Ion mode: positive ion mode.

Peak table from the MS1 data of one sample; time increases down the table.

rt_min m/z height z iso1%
12.06 349.290 2.6e1 - -
12.07 498.398 6.3e1 - -
12.07 110.017 3.1e1 - -
12.07 130.964 2.2e1 - -
12.08 322.303 2.6e1 - -
12.08 151.099 1.7e1 - -
12.08 223.992 1.5e1 - -
12.08 672.405 1.2e1 - -
12.09 143.958 2.9e1 - -
12.09 393.314 2.7e1 - -
12.09 111.982 1.2e1 - -
12.10 397.337 3.5e1 - -
12.11 358.270 4.7e1 - -
12.11 381.344 3.7e1 - -
12.11 598.263 1.4e1 - -
12.12 416.309 1.9e1 - -
12.12 142.985 1.6e1 - -
12.13 184.984 3.9e1 - -
12.13 349.297 3.6e1 - -
12.14 141.963 5.1e1 - -
12.14 394.341 3.8e1 - -
12.14 113.015 2.3e1 - -
12.14 165.986 1.6e1 - -
12.15 415.304 5.7e1 - -
12.15 436.283 5.2e1 - -
12.15 143.963 3.4e1 - -
12.15 261.224 1.4e1 - -
12.15 372.282 1.3e1 - -
12.16 415.297 4.9e1 - -
12.16 394.347 4.1e1 - -
12.16 140.993 2.6e1 - -
12.18 371.274 4.2e1 - -
12.18 297.148 1.9e1 - -
12.19 597.305 6.3e1 - -
12.19 111.518 3.3e1 - -
12.19 278.177 2.2e1 - -
12.19 619.275 1.8e1 - -
12.19 620.434 1.4e1 - -
12.19 949.618 1.2e1 - -
12.19 596.256 1.2e1 - -
12.19 597.296 6.8e1 - -
12.19 349.290 4.3e1 - -
12.19 117.964 1.5e1 - -
12.19 524.792 1.3e1 - -
12.20 327.250 2.5e1 - -
12.20 296.140 2.1e1 - -
12.20 276.630 1.9e1 - -
12.20 497.811 1.6e1 - -
12.20 312.029 1.1e1 - -
12.21 113.963 3.3e1 - -
12.21 275.631 1.8e1 - -
12.21 314.032 1.5e1 - -
12.23 518.326 3.4e1 - -
12.23 297.145 3.3e1 - -
12.23 240.102 1.7e1 - -
12.24 139.989 4.9e1 - -
12.24 141.956 3.8e1 1 16
12.24 480.307 4.2e1 - -
12.24 128.952 2.8e1 - -
12.24 532.383 2.6e1 - -
12.25 112.517 2.4e1 - -
12.25 489.160 1.3e1 - -
12.26 115.964 2.4e1 - -
12.26 158.000 1.8e1 - -
12.28 371.272 3.2e1 - -
12.28 243.879 1.5e1 - -
12.29 182.968 2.9e1 - -
12.29 493.309 2.1e1 - -
12.30 335.257 4.8e1 - -
12.30 139.989 4.7e1 - -
12.30 497.344 3.1e1 - -
12.30 428.330 1.7e1 - -
12.30 139.986 4.8e1 - -
12.30 524.364 4.1e1 - -
12.30 101.071 1.6e1 - -
12.31 141.961 4.4e1 - -
12.32 241.880 1.7e1 - -
12.32 137.962 1.4e1 - -
12.32 111.983 1.2e1 - -
12.33 128.950 1.5e1 - -
12.34 140.996 2.5e1 - -
12.34 101.065 1.2e1 - -
12.35 113.965 4.0e1 - -
12.36 143.960 3.8e1 - -
12.37 335.256 6.1e1 - -
12.37 415.219 2.8e1 - -
12.38 145.955 1.9e1 - -
12.38 117.956 1.2e1 - -
12.40 433.232 2.8e1 - -
12.41 380.336 2.7e1 - -
12.41 115.961 2.0e1 - -
12.41 130.970 1.7e1 - -
12.41 141.989 1.7e1 - -
12.42 415.227 2.2e1 - -
12.43 523.351 1.4e1 - -
12.46 128.948 1.8e1 - -
12.47 100.011 1.6e1 - -
12.48 115.965 3.2e1 - -
12.50 112.515 2.6e1 - -
12.50 223.993 1.2e1 - -
12.51 158.963 4.6e1 - -
12.51 524.357 3.3e1 - -
12.52 141.956 4.5e1 - -
12.52 433.236 2.3e1 - -
12.52 337.277 1.6e1 - -
12.52 113.014 2.3e1 - -
12.52 263.238 1.8e1 - -
12.53 355.283 2.1e1 - -
12.53 112.519 1.9e1 - -
12.54 137.970 1.8e1 - -
12.55 140.951 1.5e1 - -
12.57 412.206 1.6e1 - -
12.57 284.904 1.2e1 - -
12.57 512.414 3.6e1 - -
12.58 524.347 6.6e1 - -
12.58 289.642 1.5e1 - -
12.58 561.391 1.4e1 - -
12.59 115.965 2.5e1 - -
12.59 144.985 1.3e1 - -
12.59 101.067 1.2e1 - -
12.60 496.407 1.9e1 - -
12.62 156.991 1.5e1 - -
12.63 468.388 3.2e1 - -
12.63 149.022 2.9e1 - -
12.65 141.985 2.5e1 - -
12.66 145.955 1.8e1 - -
12.67 468.381 3.6e1 - -
12.67 165.987 2.0e1 - -
12.67 128.956 1.8e1 - -
12.67 137.965 1.5e1 - -
12.68 517.367 2.4e1 - -
12.68 424.359 2.0e1 - -
12.69 110.018 3.6e1 - -
12.69 452.386 2.1e1 - -
12.69 101.071 1.3e1 - -
12.70 496.414 1.5e1 - -
12.72 451.363 2.1e1 - -
12.72 223.989 1.9e1 - -
12.74 546.325 3.2e1 - -
12.74 424.366 2.2e1 - -
12.74 145.949 1.9e1 - -
12.74 140.961 1.4e1 - -
12.75 512.408 2.3e1 - -
12.75 101.506 1.3e1 - -
12.78 313.908 1.6e1 - -
12.79 408.362 1.4e1 - -
12.79 142.994 1.2e1 - -
12.79 588.361 3.5e1 - -
12.79 241.887 2.0e1 - -
12.80 622.366 2.6e1 - -
12.80 303.683 1.9e1 - -
12.82 429.315 6.4e1 - -
12.82 111.520 5.5e1 - -
12.82 113.015 2.5e1 - -
12.83 430.326 1.9e1 - -
12.84 186.965 2.4e1 - -
12.84 128.953 1.7e1 - -
12.85 139.988 6.5e1 - -
12.85 182.965 3.2e1 - -
12.86 158.962 3.9e1 - -
12.86 223.990 2.4e1 - -
12.87 145.957 1.7e1 - -
12.88 335.255 4.1e1 - -
12.89 565.199 2.5e1 - -
12.90 141.986 2.5e1 - -
12.90 385.291 4.3e1 - -
12.90 363.310 3.3e1 - -
12.90 471.245 2.8e1 - -
12.90 489.259 2.6e1 - -
12.90 407.332 1.8e1 - -
12.90 137.965 1.2e1 - -
12.91 424.370 1.8e1 - -
12.92 565.206 3.9e1 - -
12.92 394.348 2.3e1 - -
12.92 604.206 1.6e1 - -
12.93 184.981 4.2e1 - -
12.93 143.959 2.8e1 - -
12.93 158.004 1.4e1 - -
12.93 386.295 1.3e1 - -
12.94 531.266 5.1e1 - -
12.94 491.275 5.0e1 - -
12.94 243.878 2.3e1 - -
12.94 339.291 1.3e1 - -
12.95 548.361 2.4e1 - -
12.95 408.361 2.6e1 - -
12.96 158.966 3.7e1 - -
12.96 186.972 2.5e1 - -
12.96 154.968 1.4e1 - -
12.97 100.014 1.6e1 - -
12.98 184.986 4.8e1 - -
13.00 547.322 1.9e1 - -
13.01 110.018 2.9e1 - -
13.01 165.987 2.0e1 - -
13.01 128.948 1.1e1 - -
13.01 145.954 2.6e1 - -
13.01 580.313 2.1e1 - -
13.02 595.287 2.3e1 - -
13.02 929.451 2.1e1 1 48
13.02 497.313 2.0e1 - -
13.02 137.962 1.5e1 - -
13.02 829.431 1.4e1 - -
13.03 588.359 6.2e1 - -
13.03 223.986 1.8e1 - -
13.04 363.302 2.1e1 - -
13.04 812.451 1.6e1 - -
13.05 550.411 6.7e1 - -
13.05 464.219 4.7e1 - -
13.05 926.425 3.3e1 - -
13.05 875.513 3.2e1 - -
13.05 902.979 3.1e1 - -
13.05 928.439 1.7e1 - -
13.06 901.467 5.1e1 2 84
13.06 929.435 3.2e1 - -
13.06 142.989 1.3e1 - -
13.06 335.255 5.8e1 - -
13.06 693.440 5.6e1 - -
13.06 927.418 3.2e1 - -
13.06 112.517 2.2e1 - -
13.06 394.352 1.4e1 - -
13.06 505.341 1.3e1 - -
13.07 112.520 2.1e1 - -
13.07 366.365 2.0e1 - -
13.09 243.884 2.3e1 - -
13.09 101.507 1.3e1 - -
13.10 154.963 1.3e1 - -
13.11 115.965 2.7e1 - -
13.11 341.266 2.0e1 - -
13.11 100.013 1.5e1 - -
13.11 513.395 1.3e1 - -
13.12 366.374 2.6e1 - -
13.12 128.954 1.2e1 - -
13.13 113.965 3.4e1 - -
13.14 595.297 6.6e1 - -
13.14 184.987 5.4e1 - -
13.14 271.191 3.8e1 - -
13.14 182.964 3.1e1 - -
13.14 546.391 2.6e1 - -
13.14 241.886 2.4e1 - -
13.14 590.428 1.5e1 - -
13.15 896.493 6.0e1 - -
13.15 464.214 4.7e1 2 59
13.15 659.361 4.2e1 - -
13.15 901.482 3.5e1 - -
13.15 897.481 2.8e1 - -
13.15 526.427 1.8e1 - -
13.15 114.011 1.2e1 - -
13.16 466.722 4.8e1 - -
13.17 353.268 5.4e1 - -
13.17 141.960 3.2e1 - -
13.17 141.990 1.7e1 - -
13.18 354.274 2.2e1 - -
13.18 101.071 1.6e1 - -
13.21 113.965 3.0e1 - -
13.21 385.293 1.5e1 - -
13.22 140.997 4.0e1 - -
13.23 457.237 2.8e1 - -
13.23 243.885 2.2e1 - -
13.24 435.245 5.3e1 - -
13.24 489.173 1.9e1 - -
13.25 165.985 1.8e1 - -
13.27 492.174 1.5e1 - -
13.28 182.968 4.4e1 - -
13.28 158.963 3.4e1 - -
13.28 263.237 3.5e1 - -
13.28 141.985 3.2e1 - -
13.28 366.365 2.8e1 - -
13.28 493.160 2.2e1 - -
13.28 245.880 1.5e1 - -
13.29 435.251 3.9e1 - -
13.29 125.966 1.3e1 - -
13.29 158.006 1.3e1 - -
13.30 491.165 4.2e1 - -
13.30 114.015 1.1e1 - -
13.31 338.275 5.2e1 - -
13.32 154.966 1.3e1 - -
13.32 178.995 1.2e1 - -
13.33 112.518 3.4e1 - -
13.33 186.974 3.2e1 - -
13.33 591.088 1.2e1 - -
13.33 137.967 1.2e1 - -
13.34 313.273 1.7e1 - -
13.35 435.245 4.3e1 - -
13.35 115.964 2.9e1 - -
13.35 165.985 1.7e1 - -
13.36 145.954 2.4e1 - -
13.36 101.068 1.8e1 - -
13.36 137.960 1.2e1 - -
13.38 158.961 3.1e1 - -
13.38 243.883 2.4e1 1 26
13.38 418.242 1.7e1 - -
13.39 138.976 1.3e1 - -
13.40 531.385 1.6e1 - -
13.40 178.990 1.3e1 - -
13.41 100.508 5.8e1 - -
13.41 113.016 2.7e1 - -
13.41 335.255 2.1e1 - -
13.42 143.961 4.7e1 - -
13.42 473.261 3.9e1 - -
13.43 336.325 3.7e1 - -
13.43 538.196 1.7e1 - -
13.44 290.604 3.1e1 - -
13.44 313.904 1.2e1 - -
13.45 182.963 3.3e1 - -
13.45 304.972 2.6e1 - -
13.45 291.608 2.3e1 - -
13.45 300.978 2.0e1 - -
13.45 526.433 1.3e1 - -
13.46 271.091 2.7e1 - -
13.46 531.263 1.4e1 - -
13.47 186.979 3.1e1 - -
13.48 473.265 6.1e1 - -
13.48 580.208 1.9e1 - -
13.48 482.395 1.7e1 - -
13.49 291.614 2.9e1 - -
13.50 536.179 4.0e1 - -
13.50 506.259 3.3e1 - -
13.50 421.352 1.2e1 - -
13.51 263.240 1.8e1 - -
13.52 524.366 2.3e1 - -
13.53 509.287 5.6e1 - -
13.53 113.013 3.1e1 - -
13.54 537.180 5.9e1 - -
13.54 291.108 2.8e1 - -
13.54 101.009 1.5e1 - -
13.54 247.058 1.3e1 - -
13.55 578.184 4.4e1 - -
13.55 987.520 4.1e1 1 42
13.55 292.108 1.8e1 - -
13.56 511.224 6.8e1 - -
13.56 711.191 4.7e1 1 32
13.56 713.199 2.1e1 - -
13.56 512.732 2.0e1 - -
13.56 524.228 1.7e1 - -
13.56 948.511 1.7e1 - -
13.56 1020.442 1.6e1 - -
13.56 536.186 4.4e1 - -
13.56 511.733 3.1e1 - -
13.56 417.245 2.9e1 - -
13.56 100.011 2.0e1 - -
13.56 514.307 1.6e1 - -
13.56 538.677 1.4e1 - -
13.57 1021.448 5.8e1 - -
13.57 711.205 4.8e1 - -
13.57 947.530 4.1e1 - -
13.57 512.219 3.5e1 - -
13.57 300.975 3.5e1 - -
13.57 1022.438 3.4e1 - -
13.57 291.114 2.8e1 - -
13.57 487.349 1.9e1 - -
13.57 641.105 1.9e1 - -
13.57 539.682 1.8e1 - -
13.57 781.308 1.8e1 - -
13.57 1018.425 1.6e1 - -
13.58 271.095 4.8e1 - -
13.58 186.974 3.7e1 - -
13.58 443.337 2.6e1 - -
13.58 340.354 1.4e1 - -
13.59 272.092 1.2e1 - -
13.60 537.182 5.5e1 - -
13.60 917.517 3.5e1 - -
13.60 1049.443 1.2e1 - -
13.60 665.095 1.1e1 - -
13.61 291.606 3.3e1 - -
13.61 685.122 1.9e1 - -
13.61 117.961 1.7e1 - -
13.61 540.192 6.0e1 - -
13.61 484.274 3.8e1 - -
13.61 511.722 2.5e1 - -
13.61 587.360 1.2e1 - -
13.61 1024.453 1.2e1 - -
13.62 101.010 1.2e1 - -
13.64 143.960 4.7e1 - -
13.65 291.111 1.8e1 - -
13.67 139.989 6.6e1 - -
13.67 158.963 2.5e1 - -
13.67 408.362 1.8e1 - -
13.68 113.965 1.7e1 - -
13.68 435.258 1.5e1 - -
13.69 878.637 1.7e1 - -
13.70 184.986 5.8e1 - -
13.70 144.980 1.5e1 - -
13.70 101.506 1.5e1 - -
13.70 138.977 1.3e1 - -
13.71 417.243 4.8e1 1 33
13.71 243.887 3.6e1 - -
13.72 241.892 2.1e1 - -
13.72 156.989 1.4e1 - -
13.72 377.329 1.2e1 - -
13.73 112.517 3.6e1 - -
13.73 335.261 1.3e1 - -
13.74 417.238 5.4e1 - -
13.74 101.070 2.0e1 - -
13.75 223.987 2.7e1 - -
13.75 333.134 1.9e1 - -
13.76 158.958 2.4e1 - -
13.77 113.965 2.7e1 - -
13.78 142.992 2.1e1 - -
13.78 100.008 1.7e1 - -
13.78 834.615 1.2e1 - -
13.79 186.975 3.1e1 - -
